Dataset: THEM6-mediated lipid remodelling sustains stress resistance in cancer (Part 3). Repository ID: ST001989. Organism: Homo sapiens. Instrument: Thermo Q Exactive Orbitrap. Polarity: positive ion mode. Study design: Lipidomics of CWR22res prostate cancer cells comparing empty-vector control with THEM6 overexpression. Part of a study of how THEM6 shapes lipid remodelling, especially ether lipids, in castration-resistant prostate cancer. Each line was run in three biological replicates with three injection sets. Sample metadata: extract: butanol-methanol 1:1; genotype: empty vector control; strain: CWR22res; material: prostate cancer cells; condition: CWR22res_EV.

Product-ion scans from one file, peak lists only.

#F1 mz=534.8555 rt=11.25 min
strong (>30%): 142.9474 240.9239
medium (5-30%): 59.0784 68.9957 110.0481 143.0942 175.2044 231.8321 311.0962

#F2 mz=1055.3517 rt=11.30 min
strong (>30%): 299.0617 355.0685 356.0694 684.6668
medium (5-30%): 214.0458 243.1165 388.1964

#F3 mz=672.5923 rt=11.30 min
strong (>30%): 56.0597 82.0569 242.1431 385.2733 530.4153 532.8240 645.1940

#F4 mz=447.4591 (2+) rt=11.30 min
strong (>30%): 447.4585
medium (5-30%): 65.0751 103.7080 147.8112 149.1596 268.2979 293.1686 438.4494 438.9518
weak (<5%): 64.6399

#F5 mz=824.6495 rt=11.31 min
strong (>30%): 150.9740 182.8115 206.9473 348.9749 405.7099 765.5689 824.6378

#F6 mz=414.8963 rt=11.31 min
strong (>30%): 120.9657
medium (5-30%): 218.9425
weak (<5%): 385.1110

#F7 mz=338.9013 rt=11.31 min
strong (>30%): 142.9476

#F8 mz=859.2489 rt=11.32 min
strong (>30%): 120.0010 194.8609 275.7896 396.4469 516.5084 540.5658

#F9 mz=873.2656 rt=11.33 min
strong (>30%): 65.9260 99.9113 146.9748 236.9074 400.0435 463.5359 524.1270 571.8640 676.4391

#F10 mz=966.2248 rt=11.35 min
strong (>30%): 178.8744 196.0470 227.9656 239.0943 292.8063 387.8904 590.2746 668.9559 683.0062 756.9970

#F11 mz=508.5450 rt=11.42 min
strong (>30%): 508.5433
weak (<5%): 110.9024 173.8116 385.1782 488.3641

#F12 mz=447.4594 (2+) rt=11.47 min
strong (>30%): 447.4576
medium (5-30%): 268.2992 314.3280 340.3192 341.3515 438.9490
weak (<5%): 91.2938 109.5368 296.8099 439.4471

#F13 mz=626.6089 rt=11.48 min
strong (>30%): 94.8591 98.9395 111.0176 111.9251 164.9911 549.0286 601.6702

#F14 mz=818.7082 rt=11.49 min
strong (>30%): 184.0726
medium (5-30%): 185.0762 186.0771

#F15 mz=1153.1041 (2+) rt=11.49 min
strong (>30%): 313.2731 537.5265 563.5377
medium (5-30%): 183.5426 229.1340 230.8538 244.3639 554.2354 554.5199 1271.5024

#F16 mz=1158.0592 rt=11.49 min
strong (>30%): 577.5138 603.5288
medium (5-30%): 145.8704 198.9994 378.6995 417.0979 451.5494

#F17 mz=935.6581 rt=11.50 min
strong (>30%): 548.5978 612.3409 654.6094 778.6026 837.6724

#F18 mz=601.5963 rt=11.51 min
strong (>30%): 143.9588 169.1143 170.0628 314.2767 387.1951 566.5395

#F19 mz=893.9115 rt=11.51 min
strong (>30%): 268.4222 341.3511
medium (5-30%): 122.8849 186.5101 207.6191 337.9702

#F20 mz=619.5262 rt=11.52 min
strong (>30%): 619.5255
medium (5-30%): 127.0426 196.0099 546.2604

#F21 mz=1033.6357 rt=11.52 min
strong (>30%): 392.6422 778.5990 837.6729 866.3196
medium (5-30%): 128.5086

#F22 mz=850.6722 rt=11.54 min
strong (>30%): 850.6684
medium (5-30%): 115.0432 240.2138 248.8052 262.9059 360.8814 497.4862 512.9763 598.0864 602.1000

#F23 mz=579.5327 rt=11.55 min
strong (>30%): 105.8616 267.0572 379.3586 405.1072 474.1473 542.5084 579.5281

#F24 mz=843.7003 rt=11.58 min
strong (>30%): 184.0725
medium (5-30%): 151.9622 185.0757 186.9025 198.9860 516.5184
weak (<5%): 61.8848 78.0660 81.0564

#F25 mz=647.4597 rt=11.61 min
strong (>30%): 647.4566
medium (5-30%): 50.9269 74.0824 581.7391 633.0898

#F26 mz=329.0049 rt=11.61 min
strong (>30%): 98.9838 174.9920
medium (5-30%): 55.9613 63.0924 176.9886 209.0247 253.9836

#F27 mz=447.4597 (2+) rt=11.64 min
strong (>30%): 447.4572
medium (5-30%): 144.9455 268.2985 288.9690 314.3259 314.8284 340.3194 341.3527 438.4494 553.4043

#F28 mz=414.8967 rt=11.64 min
strong (>30%): 120.9656
medium (5-30%): 218.9422

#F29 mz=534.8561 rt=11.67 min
strong (>30%): 142.9475 240.9241
medium (5-30%): 56.2504 65.1531 70.8696 167.2372 290.2344

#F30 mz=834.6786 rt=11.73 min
strong (>30%): 834.6747
medium (5-30%): 92.7420 103.2049 109.7995 186.6085 230.3088 255.9306 358.4902 421.5597 482.7953

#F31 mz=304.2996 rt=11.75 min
strong (>30%): 111.1166 304.2980
medium (5-30%): 164.9296 199.1692 254.2050

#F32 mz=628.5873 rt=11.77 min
strong (>30%): 327.2882 586.2237 593.5513
medium (5-30%): 158.9052

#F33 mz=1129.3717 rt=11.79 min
strong (>30%): 223.0618 343.3683 355.0699 356.0700 1074.0940

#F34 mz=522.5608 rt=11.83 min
strong (>30%): 522.5571
medium (5-30%): 54.2364 56.6575 57.8744 77.9783 96.2964 100.5541 119.0234 166.3986 283.4895

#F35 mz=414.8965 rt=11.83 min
strong (>30%): 120.9657
medium (5-30%): 91.2937 218.9427

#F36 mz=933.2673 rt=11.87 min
strong (>30%): 105.9647 127.9935 139.9771 247.1073 383.2233 624.7967 853.2177

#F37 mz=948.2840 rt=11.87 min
strong (>30%): 254.7281 262.9053 290.9308 360.8817 395.8137 509.8250 525.8831 762.8118 832.3969 934.4433

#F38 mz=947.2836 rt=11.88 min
strong (>30%): 89.8624 154.1890 296.9002 346.2677

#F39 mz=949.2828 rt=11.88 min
strong (>30%): 67.9987 109.9425 115.8851 116.8649 411.2901 445.8991 527.9009 535.7777

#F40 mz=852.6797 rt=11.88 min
strong (>30%): 395.3089 669.6103 793.5961 852.6732

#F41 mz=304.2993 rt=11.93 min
strong (>30%): 111.1167 304.2985
medium (5-30%): 99.0652 164.9290 192.9860 199.1694 220.8824

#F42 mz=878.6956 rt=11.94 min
strong (>30%): 77.0701 87.8691 137.1243 238.9301 379.7720 646.3008 819.6160 878.6950

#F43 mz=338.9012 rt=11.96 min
strong (>30%): 142.9475

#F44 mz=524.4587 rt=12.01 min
strong (>30%): 108.1229 119.0856 144.0933 167.9440 197.1323 253.1943 268.2176 349.2040 405.6633 417.9043

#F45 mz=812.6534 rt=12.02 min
strong (>30%): 339.2864
medium (5-30%): 70.0033 99.8524 266.7393 342.7472 402.3820 470.2185 474.3702 669.4575

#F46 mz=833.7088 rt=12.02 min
strong (>30%): 184.0729
medium (5-30%): 74.9808 79.0193 185.0760 186.0776 297.2927 483.2772 536.4344 689.5435 798.4677

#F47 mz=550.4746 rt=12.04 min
strong (>30%): 129.0963 133.0705 197.1317 268.2173 533.2128

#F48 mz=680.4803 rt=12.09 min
strong (>30%): 495.2603 551.3286 607.3860 663.4547
medium (5-30%): 56.8928 535.1672

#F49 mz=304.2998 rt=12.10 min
strong (>30%): 111.1165 304.2986
medium (5-30%): 164.9291 199.1683

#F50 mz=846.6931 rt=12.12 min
strong (>30%): 184.0727
medium (5-30%): 846.6873

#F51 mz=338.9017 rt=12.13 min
strong (>30%): 142.9476

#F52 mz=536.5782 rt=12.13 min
strong (>30%): 536.5735
medium (5-30%): 57.0206 86.9138 174.1933
weak (<5%): 54.9772

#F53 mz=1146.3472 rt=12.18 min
strong (>30%): 204.2043 355.0668 495.8355 651.3421 715.3009 781.1819 864.7419 1071.1960

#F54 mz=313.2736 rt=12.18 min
strong (>30%): 313.2707
medium (5-30%): 66.4696 69.2054 71.4433 85.0558 96.1530 164.4081 231.6393 286.0608

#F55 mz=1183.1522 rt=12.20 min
strong (>30%): 313.2728 565.5555
medium (5-30%): 99.9902 115.0356 388.9335 437.4596 951.5012

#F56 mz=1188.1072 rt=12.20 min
strong (>30%): 605.5475
medium (5-30%): 94.9514 95.0475 212.9949 737.6561

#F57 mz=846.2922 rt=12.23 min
strong (>30%): 184.0726
medium (5-30%): 221.0841 239.0944 295.1027 347.2444 354.8365 355.9229 369.1234 624.2543 635.1260

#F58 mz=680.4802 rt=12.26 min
strong (>30%): 551.3250 607.3863 663.4453
medium (5-30%): 116.9649 306.3416 350.7621 415.3589 444.1274 629.2712

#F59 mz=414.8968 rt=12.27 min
strong (>30%): 120.9657
medium (5-30%): 218.9420

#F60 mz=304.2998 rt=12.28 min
strong (>30%): 111.1165 304.2987
medium (5-30%): 68.0758 78.9295 116.1409 164.9294 199.1699 255.0021

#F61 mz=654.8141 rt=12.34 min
strong (>30%): 262.9060
medium (5-30%): 183.0788 311.1320 367.9240 432.0894 529.0591
weak (<5%): 73.0922

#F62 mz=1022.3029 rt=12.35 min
strong (>30%): 130.8674 181.8313 249.2441 356.3260 459.7199 506.3909

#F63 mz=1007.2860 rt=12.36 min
strong (>30%): 91.2956 93.1055 102.6831 116.7130 139.5081 145.8122 151.7109 242.6328 274.3473

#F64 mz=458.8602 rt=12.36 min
strong (>30%): 164.9295 262.9061
medium (5-30%): 90.0638 244.8953

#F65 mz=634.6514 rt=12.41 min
strong (>30%): 266.2820 368.3878 616.6373 634.6455
medium (5-30%): 128.9003 233.2480 284.2940 332.9887 395.1629 607.5753

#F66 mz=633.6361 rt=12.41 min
strong (>30%): 264.2658 265.2697 633.6315
medium (5-30%): 129.9253 152.8921 332.3086 411.2502 446.6854 481.8609

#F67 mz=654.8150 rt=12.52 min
strong (>30%): 262.9059
medium (5-30%): 78.3483 101.6524 128.1997 167.1465 360.8792 437.5668
weak (<5%): 110.5202

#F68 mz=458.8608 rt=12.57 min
strong (>30%): 164.9294 262.9058
medium (5-30%): 244.8957
weak (<5%): 92.0216 179.8128 242.0841 282.2000 453.0905

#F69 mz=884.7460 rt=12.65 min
strong (>30%): 184.0725
medium (5-30%): 62.7192 70.2088 75.1027 110.1531 200.4129 299.4038 397.5346

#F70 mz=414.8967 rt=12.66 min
strong (>30%): 120.9656
medium (5-30%): 218.9423

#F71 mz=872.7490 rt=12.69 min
strong (>30%): 184.0721 382.8651
medium (5-30%): 86.0534 113.0763 209.0074 285.0715 403.9752 424.4179 519.0803 550.4254

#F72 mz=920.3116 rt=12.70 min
strong (>30%): 219.7808 239.0954 295.1004 366.0568 394.2777

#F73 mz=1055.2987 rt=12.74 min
strong (>30%): 239.0955 299.0612 300.0591 355.0688 356.0671 429.0847
medium (5-30%): 142.8391 221.0829 430.0930 1010.6478

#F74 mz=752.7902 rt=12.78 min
strong (>30%): 262.9057 360.8812
medium (5-30%): 79.9643 102.9260 119.0717 383.7203 437.2602 623.5868

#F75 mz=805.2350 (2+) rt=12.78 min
strong (>30%): 223.0634 299.0596 355.0686 357.0675 359.0274 371.1020
medium (5-30%): 190.9034 292.4566 324.3607 1065.9479

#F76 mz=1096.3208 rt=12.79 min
strong (>30%): 99.9102 455.0526 500.4261 933.7988 983.9153

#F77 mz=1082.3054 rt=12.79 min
strong (>30%): 246.9700 363.6837 385.9017 386.3626 648.7419

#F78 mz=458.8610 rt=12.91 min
strong (>30%): 262.9058
medium (5-30%): 164.9292 244.8954 262.9321
weak (<5%): 185.0558 344.4199 440.8940

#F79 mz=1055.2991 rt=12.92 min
strong (>30%): 87.9537 239.0955 298.0929 413.0858 524.5568 630.9190 743.3723

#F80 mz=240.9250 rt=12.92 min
strong (>30%): 142.9476
medium (5-30%): 72.7180
weak (<5%): 74.2239 112.6756 200.2010

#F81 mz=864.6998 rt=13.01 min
strong (>30%): 196.0722 197.0798
medium (5-30%): 179.9569 242.8619 435.0958 756.0861

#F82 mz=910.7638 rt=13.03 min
strong (>30%): 121.8805 123.1435 184.0724 218.9095 316.0293 376.9257 385.2242 422.2517 865.6321

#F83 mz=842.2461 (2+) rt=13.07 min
strong (>30%): 299.0608 355.0688 359.0258 429.0878
medium (5-30%): 223.0629 225.0417 285.0094 356.0695 357.0678 371.1010

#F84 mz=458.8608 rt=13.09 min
strong (>30%): 164.9291 262.9057
medium (5-30%): 244.8951 262.9322

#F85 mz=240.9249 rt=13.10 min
strong (>30%): 142.9477
weak (<5%): 106.2528

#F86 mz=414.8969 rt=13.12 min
strong (>30%): 120.9656
medium (5-30%): 218.9422

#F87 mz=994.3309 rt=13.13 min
strong (>30%): 69.9496 82.8888 225.0413 239.0939 295.1040 369.1189 528.5114

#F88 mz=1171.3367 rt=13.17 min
strong (>30%): 97.1352 100.9192 178.2048 181.0522 235.2867 386.3208 602.7292 791.6800 844.6827 875.2928

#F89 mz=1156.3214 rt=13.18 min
strong (>30%): 129.1565 136.8644 152.8638 362.2235 509.8172

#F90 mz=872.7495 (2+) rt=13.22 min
strong (>30%): 382.8633
medium (5-30%): 293.8232 352.5659 480.8434 503.9365 636.3091 639.2647 654.3389 758.3835 1485.0917

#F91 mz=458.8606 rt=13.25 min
strong (>30%): 164.9297 262.9058
medium (5-30%): 244.8933
weak (<5%): 401.6646 424.2678

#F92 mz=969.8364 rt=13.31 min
strong (>30%): 184.0725
medium (5-30%): 76.0561 403.7878 414.2750 491.5335 505.0693 581.9809 830.4197

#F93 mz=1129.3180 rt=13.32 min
strong (>30%): 95.0416 279.0150 301.2094 340.3115 417.2981 841.2612 978.6652

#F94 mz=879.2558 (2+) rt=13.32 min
strong (>30%): 299.0599 355.0683 356.0684 359.0268 371.0982 429.0870
medium (5-30%): 223.0632 285.0088 357.0675 372.1024

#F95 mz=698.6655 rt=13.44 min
strong (>30%): 313.2700 404.8474 425.3959 502.8198 663.6287
medium (5-30%): 107.0865 189.0163 215.8969 461.1368 574.5321

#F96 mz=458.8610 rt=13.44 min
strong (>30%): 164.9293 262.9056
medium (5-30%): 244.8951

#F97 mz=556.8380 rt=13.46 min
strong (>30%): 262.9055
medium (5-30%): 164.9299
weak (<5%): 160.8008 244.8985 322.6703 469.9081

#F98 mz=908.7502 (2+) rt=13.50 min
strong (>30%): 127.2431 140.3111 197.0800 342.7004 379.2490 438.8982 454.4450 839.8455 1430.4642 1700.1146

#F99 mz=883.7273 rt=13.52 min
strong (>30%): 197.0799 198.0823 317.3278 467.8273 588.2361

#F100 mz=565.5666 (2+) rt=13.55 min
strong (>30%): 565.5661
medium (5-30%): 130.6910 149.7598 186.5683 268.2993 306.8976 312.2875 338.3039 345.7470 556.5591

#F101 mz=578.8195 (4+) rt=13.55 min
strong (>30%): 382.8640
medium (5-30%): 284.8880 338.2422 339.1222 364.8506 406.1818 978.6069 1240.3484 1287.7310 1492.8354

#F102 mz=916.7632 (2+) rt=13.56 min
strong (>30%): 299.0610 355.0684 356.0673 357.0685
medium (5-30%): 285.0092 359.0280 360.0279 371.1012 429.0889 430.0863

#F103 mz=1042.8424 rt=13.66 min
strong (>30%): 184.0728
medium (5-30%): 120.0781 139.0048 163.8285 180.0880 328.2538 553.0425 553.2354 568.3114 641.9328

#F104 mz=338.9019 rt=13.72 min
strong (>30%): 142.9475

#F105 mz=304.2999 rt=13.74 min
strong (>30%): 111.1164 304.2980
medium (5-30%): 164.9295 199.1691
weak (<5%): 50.9097 71.9164 122.9030

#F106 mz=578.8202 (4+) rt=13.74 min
strong (>30%): 382.8634
medium (5-30%): 243.9318 254.7969 262.9068 270.4542 283.4602 284.8878 442.6748 495.3468 550.7043

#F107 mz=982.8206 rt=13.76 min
strong (>30%): 184.0724
medium (5-30%): 85.0304 101.9985 311.8320 336.1578 340.7762 393.7212 406.2551 441.7663 790.2869

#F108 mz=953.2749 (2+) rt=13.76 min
strong (>30%): 299.0611 355.0679 359.0289 371.1005
medium (5-30%): 223.0626 285.0079 356.0707 357.0677 360.0284 429.0902

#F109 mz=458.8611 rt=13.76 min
strong (>30%): 164.9293 262.9056
medium (5-30%): 244.8949
weak (<5%): 108.1441

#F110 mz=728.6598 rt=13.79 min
strong (>30%): 131.0325 340.2466 456.8174 496.4695 706.3718

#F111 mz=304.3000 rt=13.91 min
strong (>30%): 111.1165 304.2984
medium (5-30%): 164.9302 199.1685
weak (<5%): 76.1091 111.0589 122.1016

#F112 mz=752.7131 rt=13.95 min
strong (>30%): 262.9061 339.2874 360.8854 453.4325 717.6738
medium (5-30%): 156.9122 181.9376 334.7798 391.8978 703.3872

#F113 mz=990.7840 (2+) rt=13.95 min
strong (>30%): 299.0597 355.0686 356.0671 359.0284
medium (5-30%): 223.0628 285.0092 360.0256 371.1007 372.1021 429.0819

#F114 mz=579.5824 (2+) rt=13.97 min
strong (>30%): 579.5799
medium (5-30%): 185.8262 231.8041 268.2994 275.9800 305.7750 338.3055 340.3201 429.9415 539.8817

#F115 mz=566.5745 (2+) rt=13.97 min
strong (>30%): 566.5704
medium (5-30%): 268.2997 268.9053 340.3201 558.0665 776.3619 917.1865 936.1962 982.9341 994.4155

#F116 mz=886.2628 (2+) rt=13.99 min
strong (>30%): 223.0624 237.0772 299.0603 338.2979 355.0684 371.0985 725.3897 853.8200 914.2929 942.6984

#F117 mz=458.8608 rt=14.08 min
strong (>30%): 262.9056
medium (5-30%): 164.9296 244.8947
weak (<5%): 262.8776

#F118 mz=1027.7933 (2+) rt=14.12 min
strong (>30%): 299.0595 355.0677 356.0683 359.0269 429.0860
medium (5-30%): 225.0422 285.0094 357.0674 371.1029 430.0894
